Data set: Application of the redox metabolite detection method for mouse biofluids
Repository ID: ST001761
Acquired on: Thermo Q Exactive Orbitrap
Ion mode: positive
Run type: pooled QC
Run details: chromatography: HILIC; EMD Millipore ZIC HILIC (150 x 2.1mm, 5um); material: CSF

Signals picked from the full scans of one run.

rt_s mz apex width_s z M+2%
97 138.091 2.9e4 51 - -
97 278.247 2.4e4 23 - -
97 139.075 2.3e4 27 - -
97 332.999 2.3e4 29 - -
97 477.325 2.3e4 17 - -
97 314.146 2.2e4 11 - -
97 142.086 1.8e4 9 - -
99 155.154 4.5e4 112 - -
99 213.232 3.1e4 23 - -
99 118.086 2.7e4 23 - -
99 235.180 2.2e4 23 - -
100 278.269 2.4e4 42 - -
100 74.103 2.2e4 11 - -
100 252.188 2.1e4 12 - -
100 198.112 2.1e4 20 - -
100 177.112 2.0e4 11 - -
102 157.122 2.2e4 12 - -
103 181.122 3.1e4 32 - -
103 738.659 3.0e4 80 - -
103 710.627 2.9e4 21 - -
103 736.541 2.5e4 45 - -
103 489.304 1.9e4 9 - -
105 193.170 4.1e4 39 - -
105 364.136 3.4e4 81 - -
106 483.408 2.8e4 21 - -
106 333.300 2.2e4 17 - -
106 196.126 2.2e4 9 - -
108 892.828 3.1e4 6 - -
108 188.129 2.8e4 20 - -
108 891.817 2.6e4 11 - -
108 780.705 2.4e4 20 - -
108 362.210 2.3e4 32 - -
109 628.194 7.5e4 15 1 -
109 702.212 6.9e4 12 1 51
109 554.175 6.9e4 11 1 -
109 463.130 4.6e4 9 - -
109 445.120 4.4e4 18 - -
109 806.721 2.9e4 83 - -
109 404.236 2.7e4 9 - -
109 127.112 2.6e4 12 - -
